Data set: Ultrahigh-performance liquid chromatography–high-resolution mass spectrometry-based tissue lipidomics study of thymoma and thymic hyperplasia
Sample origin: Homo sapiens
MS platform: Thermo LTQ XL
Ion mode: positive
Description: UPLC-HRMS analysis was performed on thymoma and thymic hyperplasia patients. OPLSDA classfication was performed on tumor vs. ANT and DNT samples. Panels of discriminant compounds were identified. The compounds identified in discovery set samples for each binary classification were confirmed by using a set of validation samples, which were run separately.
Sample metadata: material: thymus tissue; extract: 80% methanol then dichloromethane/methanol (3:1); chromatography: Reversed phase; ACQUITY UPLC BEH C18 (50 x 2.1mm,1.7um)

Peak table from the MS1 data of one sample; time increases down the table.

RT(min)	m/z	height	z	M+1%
16.92	161.071	4.8e3	-	-
16.94	916.830	2.7e4	1	71
16.94	330.264	6.7e3	-	-
16.94	229.199	6.5e3	-	-
16.94	893.755	6.0e3	-	-
16.94	879.821	5.4e3	-	-
16.94	919.712	5.2e3	1	77
16.94	326.269	4.2e3	-	-
16.96	914.815	3.6e4	1	66
16.96	900.749	9.0e3	-	-
16.96	843.687	7.2e3	-	-
16.96	134.987	6.3e3	-	-
16.96	338.324	6.2e3	-	-
16.96	480.414	6.0e3	-	-
16.96	867.745	5.1e3	-	-
16.96	457.399	5.1e3	-	-
16.96	455.419	3.8e3	-	-
16.99	198.172	2.1e4	-	-
16.99	874.831	1.7e4	-	-
16.99	110.060	4.7e3	-	-
17.00	151.035	4.6e3	-	-
17.02	876.684	1.1e4	1	64
17.02	902.941	1.1e4	-	-
17.02	902.715	8.9e3	-	-
17.02	920.847	5.7e3	-	-
17.02	100.112	3.9e3	-	-
17.02	132.065	3.4e3	-	-
17.03	898.734	3.4e4	1	36
17.03	273.494	1.3e4	-	-
17.03	949.760	9.9e3	-	-
17.03	380.316	7.5e3	-	-
17.03	1047.870	7.3e3	-	-
17.03	296.259	6.2e3	-	-
17.03	338.320	5.5e3	-	-
17.05	103.205	3.8e4	3	17
17.05	905.857	3.4e4	-	-
17.05	880.811	2.5e4	-	-
17.05	100.650	1.9e4	-	-
17.05	933.854	1.8e4	-	-
17.05	877.751	1.7e4	1	58
17.05	219.204	1.7e4	-	-
17.05	944.862	1.2e4	1	67
17.05	103.317	1.2e4	-	-
17.05	219.454	9.3e3	-	-
17.05	903.720	8.2e3	-	-
17.05	225.958	7.1e3	-	-
17.05	885.791	6.1e3	-	-
17.05	806.724	6.0e3	-	-
17.06	855.741	3.5e4	1	62
17.06	103.429	3.2e4	-	-
17.06	903.790	3.0e4	1	47
17.06	955.850	1.9e4	-	-
17.06	225.707	1.5e4	-	-
17.06	877.017	8.5e3	-	-
17.06	918.822	7.6e3	-	-
17.06	986.911	6.4e3	-	-
17.06	426.321	6.0e3	-	-
17.06	577.484	5.9e3	-	-
17.06	972.860	4.9e3	-	-
17.06	944.836	4.6e3	-	-
17.08	956.862	2.9e4	1	83
17.08	384.338	2.2e4	-	-
17.08	200.041	2.1e4	-	-
17.08	876.720	2.0e4	-	-
17.08	871.715	1.7e4	-	-
17.08	876.900	1.5e4	1	65
17.08	902.921	1.4e4	1	52
17.08	876.929	1.3e4	1	74
17.08	850.757	1.2e4	1	69
17.08	876.690	1.1e4	1	62
17.08	858.791	1.0e4	1	75
17.08	800.154	1.0e4	-	-
17.08	415.389	9.4e3	-	-
17.08	946.842	9.1e3	1	73
17.08	876.959	9.0e3	-	-
17.08	859.774	8.3e3	-	-
17.08	1073.885	8.0e3	1	71
17.08	902.701	7.7e3	-	-
17.08	902.982	7.4e3	-	-
17.08	618.509	6.6e3	-	-
17.08	212.700	4.9e3	-	-
17.08	577.423	4.8e3	-	-
17.08	902.603	4.8e3	-	-
17.08	384.386	4.5e3	-	-
17.08	284.332	3.9e3	-	-
17.09	902.728	1.5e4	-	-
17.09	930.822	1.2e4	-	-
17.09	933.786	1.1e4	1	55
17.09	903.907	1.0e4	-	-
17.09	139.058	4.8e3	-	-
17.09	307.055	3.8e3	-	-
17.11	832.775	9.6e3	1	48
17.11	920.826	7.8e3	-	-
17.11	903.045	5.7e3	-	-
17.12	909.777	1.6e4	-	-
17.12	872.719	1.3e4	-	-
17.12	125.071	5.0e3	-	-
17.12	318.943	4.2e3	-	-
17.14	200.041	1.6e4	-	-
17.14	919.850	1.1e4	-	-
